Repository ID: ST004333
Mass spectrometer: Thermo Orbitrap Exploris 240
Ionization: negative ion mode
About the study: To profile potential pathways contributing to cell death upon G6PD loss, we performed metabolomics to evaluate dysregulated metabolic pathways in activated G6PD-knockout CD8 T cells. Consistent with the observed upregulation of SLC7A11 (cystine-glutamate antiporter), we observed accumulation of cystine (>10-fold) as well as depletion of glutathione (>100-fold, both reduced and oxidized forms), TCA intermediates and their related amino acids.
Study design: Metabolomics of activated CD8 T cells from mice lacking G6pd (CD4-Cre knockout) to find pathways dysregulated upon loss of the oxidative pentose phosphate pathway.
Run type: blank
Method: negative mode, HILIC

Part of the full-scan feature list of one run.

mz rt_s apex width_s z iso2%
288.932 494 6.8e3 50 - -
306.859 494 6.6e3 100 - -
311.897 494 6.2e3 98 - -
421.853 494 5.6e3 98 - -
612.797 494 5.2e3 62 - -
206.944 494 5.0e3 29 - -
403.868 494 4.8e3 48 - -
348.944 494 4.4e3 27 - -
274.899 494 4.0e3 18 - -
414.858 494 3.9e3 31 - -
296.919 496 7.1e4 25 - -
258.942 496 5.7e4 18 - -
272.958 496 3.7e4 38 - -
362.891 496 3.4e4 25 - -
338.929 496 2.2e4 36 - -
312.893 496 2.0e4 25 - -
234.924 496 1.8e4 14 - -
165.022 496 1.8e4 42 - -
218.963 496 1.8e4 32 - -
340.909 496 1.3e4 23 - -
274.916 496 1.1e4 16 - -
300.953 496 1.0e4 21 - -
146.923 496 9.2e3 16 - -
353.888 496 9.0e3 84 - -
378.886 496 8.7e3 158 - -
434.855 496 8.2e3 102 - -
340.888 496 8.1e3 12 - -
428.848 496 8.1e3 180 - -
208.921 496 8.1e3 19 - -
212.989 496 7.9e3 38 - -
252.925 496 7.1e3 12 - -
349.890 496 7.0e3 126 - -
342.897 496 7.0e3 66 - -
456.834 496 6.9e3 192 - -
340.945 496 6.5e3 18 - -
288.875 496 5.6e3 23 - -
248.913 496 5.2e3 19 - -
388.882 496 4.9e3 23 - -
383.864 496 4.4e3 21 - -
484.887 496 4.3e3 14 - -
380.880 496 4.0e3 12 - -
381.879 496 4.0e3 16 - -
400.868 498 9.7e4 174 1 4
206.929 498 6.6e4 25 - -
272.901 498 6.5e4 25 - -
128.981 498 5.7e4 27 - -
152.978 498 5.4e4 21 - -
416.842 498 4.0e4 201 - -
324.914 498 2.4e4 18 - -
128.959 498 1.9e4 25 - -
266.941 498 1.7e4 30 - -
402.883 498 1.7e4 21 - -
440.860 498 1.4e4 116 - -
102.957 498 1.4e4 19 - -
468.855 498 1.2e4 18 - -
212.933 498 1.2e4 14 - -
378.922 498 9.3e3 38 - -
286.937 498 8.9e3 12 - -
149.937 498 8.3e3 18 - -
364.907 498 7.9e3 14 - -
444.894 498 7.8e3 32 - -
129.976 498 7.5e3 25 - -
418.857 498 7.2e3 19 - -
354.904 498 6.9e3 36 - -
234.945 498 6.0e3 27 - -
430.878 498 5.9e3 16 - -
289.915 498 5.8e3 73 - -
143.915 498 5.5e3 51 - -
243.000 498 5.4e3 23 - -
166.936 498 5.3e3 34 - -
192.928 498 5.2e3 18 - -
188.981 498 5.1e3 12 - -
180.973 498 5.0e3 7 - -
484.829 498 4.9e3 16 - -
326.930 498 4.5e3 9 - -
294.936 498 4.4e3 12 - -
89.026 498 4.3e3 9 - -
208.927 498 4.1e3 16 - -
532.824 498 4.0e3 52 - -
234.971 498 3.7e3 19 - -
411.855 498 3.7e3 19 - -
73.971 498 3.5e3 25 - -
198.032 498 3.3e3 60 - -
174.956 500 5.0e4 19 - -
146.961 500 1.6e4 19 - -
184.938 500 1.3e4 23 - -
250.910 500 1.2e4 23 - -
378.865 500 1.2e4 27 - -
290.902 500 9.2e3 23 - -
158.978 500 8.9e3 16 - -
162.968 500 8.7e3 40 - -
248.939 500 8.2e3 40 - -
160.939 500 7.7e3 30 - -
356.883 500 7.7e3 30 - -
356.874 500 6.9e3 23 - -
450.829 500 6.7e3 89 - -
406.917 500 5.8e3 14 - -
118.966 500 5.8e3 23 - -
144.999 500 5.4e3 30 - -
274.925 500 5.0e3 57 - -
334.929 500 4.9e3 16 - -
80.917 500 4.8e3 32 - -
172.098 500 4.3e3 9 - -
504.837 500 4.3e3 89 - -
202.073 500 3.5e3 9 - -
307.137 500 3.4e3 9 - -
103.040 501 2.0e4 12 - -
172.994 501 1.5e4 21 - -
226.948 501 1.1e4 45 - -
163.952 501 6.3e3 29 - -
332.913 501 5.7e3 34 - -
78.919 501 3.9e3 40 - -
188.971 503 3.7e4 11 - -
114.020 503 1.3e4 9 - -
146.908 503 8.1e3 41 - -
354.961 503 6.6e3 50 - -
314.969 503 6.4e3 64 - -
209.004 503 5.9e3 66 - -
109.015 503 4.0e3 55 - -
134.865 503 3.8e3 21 - -
125.900 505 1.1e4 98 - -
220.960 505 1.0e4 25 - -
105.019 507 3.9e4 25 - -
221.958 507 1.1e4 32 - -
126.998 507 4.5e3 27 - -
257.917 507 3.8e3 11 - -
145.027 507 3.7e3 84 - -
224.803 507 3.6e3 11 - -
111.031 507 3.4e3 11 - -
282.898 509 4.6e3 41 - -
299.927 509 3.8e3 28 - -
284.927 509 3.6e3 30 - -
201.077 509 3.4e3 11 - -
90.010 510 4.0e3 23 - -
94.983 512 4.2e3 14 - -
380.916 512 3.8e3 11 - -
204.085 512 3.6e3 39 - -
405.846 512 3.6e3 18 - -
315.882 514 4.8e3 35 - -
127.004 514 4.5e3 11 - -
113.024 514 3.6e3 13 - -
229.144 514 3.6e3 12 - -
177.968 516 1.2e4 30 - -
142.975 516 1.0e4 32 - -
160.977 516 1.0e4 34 - -
118.969 516 5.2e3 30 - -
308.952 516 4.5e3 25 - -
112.052 516 4.3e3 35 - -
134.047 516 4.1e3 118 - -
364.901 516 4.1e3 42 - -
222.955 516 3.5e3 16 - -
202.987 517 6.2e4 27 - -
187.010 517 2.8e4 30 - -
133.051 519 1.1e4 16 - -
258.909 519 6.7e3 35 - -
297.898 519 6.7e3 48 - -
116.072 519 5.9e3 291 - -
242.980 519 4.8e3 27 - -
339.888 519 4.7e3 32 - -
308.882 519 4.0e3 9 - -
179.038 521 3.0e4 23 - -
434.843 521 8.9e3 41 - -
283.028 521 7.0e3 26 - -
428.932 521 6.5e3 30 - -
189.007 521 5.7e3 30 - -
417.855 521 5.3e3 53 - -
450.818 521 4.8e3 32 - -
412.823 521 4.5e3 51 - -
333.886 521 4.5e3 46 - -
149.944 521 3.9e3 35 - -
161.045 521 3.5e3 11 - -
234.976 523 8.0e4 32 - -
116.972 523 2.4e4 25 - -
344.876 523 1.0e4 51 - -
202.997 523 7.5e3 11 - -
280.899 523 6.2e3 32 - -
317.977 523 6.2e3 23 - -
222.937 523 6.0e3 35 - -
224.803 523 5.0e3 16 - -
200.933 523 4.4e3 19 - -
134.865 523 4.0e3 12 - -
341.937 523 3.8e3 25 - -
468.924 523 3.6e3 17 - -
240.964 524 4.4e4 33 - -
288.887 524 4.1e4 35 - -
394.851 524 2.9e4 37 - -
322.967 524 1.6e4 30 - -
314.946 524 1.1e4 23 - -
500.814 524 8.3e3 39 - -
397.858 524 7.4e3 35 - -
235.905 524 6.8e3 18 - -
288.940 524 5.7e3 42 - -
378.873 524 5.0e3 32 - -
206.937 524 5.0e3 25 - -
130.051 524 4.8e3 10 - -
247.912 524 4.2e3 14 - -
255.901 524 4.1e3 14 - -
118.016 524 4.0e3 23 - -
255.906 524 3.9e3 18 - -
182.009 524 3.8e3 14 - -
